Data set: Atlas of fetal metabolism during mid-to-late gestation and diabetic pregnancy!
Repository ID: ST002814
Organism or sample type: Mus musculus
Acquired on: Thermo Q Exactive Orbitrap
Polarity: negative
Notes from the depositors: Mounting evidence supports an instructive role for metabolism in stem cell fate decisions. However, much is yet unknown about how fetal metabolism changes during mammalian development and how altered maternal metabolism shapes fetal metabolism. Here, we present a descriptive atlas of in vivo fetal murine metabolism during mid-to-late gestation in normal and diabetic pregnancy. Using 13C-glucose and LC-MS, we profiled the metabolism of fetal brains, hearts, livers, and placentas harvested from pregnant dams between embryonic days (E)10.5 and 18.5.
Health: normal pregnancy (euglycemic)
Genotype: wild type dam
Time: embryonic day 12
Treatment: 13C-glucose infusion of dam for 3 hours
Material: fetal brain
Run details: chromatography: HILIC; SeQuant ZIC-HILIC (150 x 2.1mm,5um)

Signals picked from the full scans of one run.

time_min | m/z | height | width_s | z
18.45 | 673.7625 | 1.2e5 | 14 | -
18.45 | 946.6593 | 8.5e4 | 14 | -
18.45 | 587.7944 | 8.2e4 | 14 | -
18.45 | 122.9696 | 8.1e4 | 27 | -
18.45 | 726.7447 | 7.4e4 | 10 | -
18.45 | 567.7982 | 7.0e4 | 17 | -
18.45 | 178.9739 | 6.9e4 | 41 | -
18.45 | 779.7262 | 6.6e4 | 14 | -
18.45 | 662.7712 | 6.1e4 | 10 | -
18.45 | 122.9853 | 4.4e4 | 21 | -
18.45 | 122.9470 | 4.4e4 | 24 | -
18.45 | 704.7626 | 3.8e4 | 24 | -
18.45 | 122.9568 | 3.3e4 | 21 | -
18.45 | 122.9538 | 3.2e4 | 17 | -
18.45 | 100.9896 | 3.0e4 | 21 | -
18.45 | 715.7504 | 2.8e4 | 34 | -
18.45 | 188.9023 | 2.5e4 | 17 | -
18.50 | 375.8673 | 2.1e5 | 18 | -
18.50 | 628.7674 | 2.1e5 | 14 | -
18.50 | 456.8322 | 2.0e5 | 14 | -
18.50 | 522.8035 | 1.8e5 | 14 | -
18.50 | 840.6958 | 1.5e5 | 14 | -
18.50 | 101.0115 | 1.4e5 | 20 | -
18.50 | 123.0030 | 9.4e4 | 24 | -
18.50 | 100.9975 | 7.9e4 | 24 | -
18.50 | 500.8222 | 7.4e4 | 14 | -
18.50 | 461.8350 | 4.6e4 | 14 | -
18.50 | 100.9907 | 4.4e4 | 37 | -
18.50 | 243.9794 | 4.3e4 | 317 | -
18.50 | 122.9840 | 3.0e4 | 27 | -
18.50 | 185.0349 | 2.9e4 | 21 | -
18.56 | 100.9739 | 1.1e5 | 20 | -
18.56 | 312.8739 | 5.9e4 | 17 | -
18.56 | 372.8762 | 5.1e4 | 13 | -
18.56 | 394.8580 | 5.1e4 | 14 | -
18.56 | 328.8866 | 4.7e4 | 17 | -
18.56 | 184.9323 | 4.7e4 | 65 | -
18.56 | 184.8929 | 2.6e4 | 109 | -
18.56 | 204.8797 | 2.2e4 | 14 | -
18.62 | 222.9224 | 1.5e5 | 38 | -
18.62 | 187.9328 | 1.2e5 | 27 | -
18.62 | 328.8478 | 8.0e4 | 17 | -
18.62 | 266.9127 | 6.4e4 | 20 | -
18.62 | 388.8502 | 6.0e4 | 17 | -
18.62 | 282.9017 | 3.6e4 | 14 | -
18.67 | 464.7614 | 2.1e5 | 20 | -
18.67 | 178.9325 | 1.4e5 | 27 | -
18.67 | 548.7438 | 8.3e4 | 14 | -
18.67 | 216.9294 | 8.0e4 | 34 | -
18.67 | 426.8060 | 8.0e4 | 17 | -
18.67 | 586.6993 | 6.4e4 | 13 | -
18.67 | 504.7539 | 6.0e4 | 17 | -
18.67 | 384.8142 | 5.3e4 | 17 | -
18.67 | 428.8038 | 2.2e4 | 13 | -
18.67 | 198.9612 | 1.9e4 | 24 | -
18.73 | 161.9559 | 1.4e5 | 34 | -
18.73 | 202.9385 | 1.0e5 | 38 | -
18.73 | 564.7169 | 8.0e4 | 17 | -
18.73 | 466.7596 | 5.9e4 | 20 | -
18.73 | 269.8790 | 5.0e4 | 31 | -
18.73 | 306.8661 | 4.2e4 | 27 | -
18.73 | 360.8344 | 4.2e4 | 27 | -
18.73 | 138.9340 | 4.0e4 | 27 | -
18.73 | 182.9389 | 3.2e4 | 31 | -
18.73 | 664.6728 | 3.1e4 | 38 | -
18.73 | 180.9506 | 2.5e4 | 27 | -
18.73 | 119.9593 | 2.2e4 | 38 | -
18.73 | 138.9283 | 1.8e4 | 20 | -
18.79 | 442.7801 | 1.3e5 | 30 | -
18.79 | 244.9305 | 1.1e5 | 31 | -
18.79 | 203.9069 | 7.7e4 | 30 | -
18.79 | 482.7334 | 7.0e4 | 24 | -
18.79 | 504.7797 | 7.0e4 | 24 | -
18.79 | 400.7880 | 6.7e4 | 24 | -
18.79 | 542.7354 | 5.3e4 | 38 | -
18.79 | 602.6727 | 5.1e4 | 24 | -
18.79 | 298.8753 | 3.5e4 | 34 | -
18.79 | 840.5390 | 2.6e4 | 34 | -
18.79 | 562.7097 | 2.3e4 | 31 | -
18.79 | 180.9871 | 1.9e4 | 20 | -
18.79 | 193.1065 | 1.9e4 | 315 | -
18.79 | 220.9272 | 1.7e4 | 62 | -
18.79 | 566.7155 | 1.6e4 | 31 | -
18.84 | 116.9709 | 2.2e5 | 17 | -
18.84 | 398.7901 | 2.1e5 | 30 | -
18.84 | 238.8965 | 2.0e5 | 27 | -
18.84 | 480.7354 | 1.7e5 | 41 | -
18.84 | 404.8241 | 1.5e5 | 27 | -
18.84 | 116.9251 | 1.4e5 | 34 | -
18.84 | 382.8422 | 1.4e5 | 27 | -
18.84 | 520.7535 | 1.3e5 | 34 | -
18.84 | 194.9478 | 1.0e5 | 52 | -
18.84 | 285.8529 | 1.0e5 | 24 | -
18.84 | 116.9614 | 9.9e4 | 38 | -
18.84 | 160.9256 | 8.6e4 | 45 | -
18.84 | 174.9225 | 8.4e4 | 27 | -
18.84 | 116.9526 | 8.2e4 | 24 | -
18.84 | 98.9470 | 8.1e4 | 21 | -
18.84 | 158.9486 | 7.1e4 | 34 | -
18.84 | 160.9687 | 6.9e4 | 17 | -
18.84 | 416.7621 | 6.7e4 | 34 | -
18.84 | 194.9064 | 5.4e4 | 30 | -
18.84 | 160.9536 | 5.4e4 | 34 | -
18.84 | 198.9325 | 4.9e4 | 17 | -
18.84 | 642.6910 | 4.4e4 | 48 | -
18.84 | 179.9092 | 4.3e4 | 24 | -
18.84 | 176.9366 | 4.1e4 | 30 | -
18.84 | 444.7780 | 4.1e4 | 27 | -
18.84 | 236.8972 | 4.0e4 | 21 | -
18.84 | 163.9352 | 3.9e4 | 34 | -
18.84 | 604.7351 | 3.7e4 | 34 | -
18.84 | 154.9336 | 3.6e4 | 24 | -
18.84 | 341.8190 | 3.5e4 | 17 | -
18.84 | 406.8222 | 3.4e4 | 27 | -
18.84 | 660.6633 | 3.4e4 | 41 | -
18.84 | 141.9532 | 3.4e4 | 31 | -
18.84 | 182.9446 | 3.3e4 | 41 | -
18.84 | 696.6208 | 3.3e4 | 55 | -
18.84 | 74.9724 | 2.5e4 | 34 | -
18.84 | 362.8585 | 2.5e4 | 17 | -
18.84 | 818.5581 | 2.5e4 | 51 | -
18.84 | 324.8547 | 2.2e4 | 41 | -
18.84 | 198.9219 | 1.7e4 | 17 | -
18.90 | 116.9536 | 2.1e5 | 17 | -
18.90 | 414.7640 | 2.0e5 | 27 | -
18.90 | 177.9299 | 1.8e5 | 31 | -
18.90 | 141.9720 | 1.5e5 | 34 | -
18.90 | 242.8939 | 1.5e5 | 31 | -
18.90 | 256.8688 | 1.4e5 | 24 | -
18.90 | 376.7696 | 1.2e5 | 27 | -
18.90 | 474.7277 | 1.2e5 | 55 | -
18.90 | 422.7960 | 1.1e5 | 31 | -
18.90 | 232.9039 | 1.1e5 | 38 | -
18.90 | 400.8138 | 1.0e5 | 24 | -
18.90 | 134.9685 | 1.0e5 | 38 | -
18.90 | 558.7090 | 1.0e5 | 38 | 1
18.90 | 240.8562 | 1.0e5 | 24 | -
18.90 | 360.8605 | 1.0e5 | 27 | -
18.90 | 460.7518 | 9.4e4 | 24 | -
18.90 | 580.6917 | 9.0e4 | 41 | -
18.90 | 116.9488 | 8.9e4 | 24 | -
18.90 | 159.0049 | 8.2e4 | 41 | -
18.90 | 498.7076 | 7.5e4 | 41 | -
18.90 | 301.8268 | 7.5e4 | 24 | -
18.90 | 72.9847 | 7.0e4 | 38 | -
18.90 | 284.8844 | 6.7e4 | 27 | -
18.90 | 538.7254 | 6.5e4 | 24 | -
18.90 | 202.9165 | 6.3e4 | 65 | -
18.90 | 522.7520 | 6.2e4 | 27 | -
18.90 | 159.9637 | 5.9e4 | 31 | -
18.90 | 636.6837 | 5.8e4 | 51 | -
18.90 | 392.7824 | 5.6e4 | 17 | -
18.90 | 376.8086 | 5.5e4 | 27 | -
18.90 | 116.9746 | 5.3e4 | 45 | -
18.90 | 138.9219 | 5.1e4 | 38 | -
18.90 | 202.9001 | 4.9e4 | 27 | -
18.90 | 196.9245 | 4.9e4 | 31 | -
18.90 | 116.9648 | 4.9e4 | 38 | -
18.90 | 154.8929 | 4.6e4 | 27 | -
18.90 | 72.9754 | 4.6e4 | 17 | -
18.90 | 182.9089 | 4.5e4 | 21 | -
18.90 | 97.9634 | 4.4e4 | 38 | -
18.90 | 154.9072 | 4.4e4 | 24 | -
18.90 | 119.0001 | 4.3e4 | 31 | -
18.90 | 384.8402 | 4.3e4 | 17 | -
18.90 | 154.9650 | 4.2e4 | 27 | -
18.90 | 115.0151 | 4.0e4 | 31 | -
18.90 | 220.8501 | 3.9e4 | 27 | -
18.90 | 582.6894 | 3.9e4 | 34 | -
18.90 | 182.9956 | 3.7e4 | 65 | -
18.90 | 201.9438 | 3.7e4 | 34 | -
18.90 | 114.9787 | 3.6e4 | 38 | -
18.90 | 220.7981 | 3.6e4 | 27 | -
18.90 | 138.9827 | 3.6e4 | 34 | -
18.90 | 680.6474 | 3.5e4 | 45 | -
18.90 | 219.8809 | 3.4e4 | 14 | -
18.90 | 130.9735 | 3.4e4 | 34 | -
18.90 | 220.9729 | 3.3e4 | 24 | -
18.90 | 240.8946 | 3.3e4 | 24 | -
18.90 | 536.7007 | 3.2e4 | 38 | -
18.90 | 280.8489 | 3.2e4 | 17 | -
18.90 | 182.9030 | 3.0e4 | 27 | -
18.90 | 158.9101 | 3.0e4 | 24 | -
18.90 | 678.6411 | 2.7e4 | 24 | -
18.90 | 432.7356 | 2.7e4 | 58 | -
18.90 | 676.6368 | 2.7e4 | 48 | -
18.90 | 244.8921 | 2.7e4 | 27 | -
18.90 | 682.6452 | 2.6e4 | 24 | -
18.90 | 276.8938 | 2.5e4 | 69 | -
18.90 | 182.9812 | 2.4e4 | 31 | -
18.90 | 296.8223 | 2.4e4 | 20 | -
18.90 | 222.0196 | 2.3e4 | 86 | -
18.90 | 202.9445 | 2.2e4 | 34 | -
18.90 | 500.7698 | 2.1e4 | 31 | -
18.90 | 139.9561 | 2.0e4 | 31 | -
18.90 | 619.6773 | 2.0e4 | 38 | -
18.90 | 120.9602 | 1.7e4 | 27 | -
18.96 | 115.9740 | 2.0e5 | 31 | -
18.96 | 116.9541 | 1.9e5 | 34 | -
18.96 | 496.7094 | 1.7e5 | 45 | -
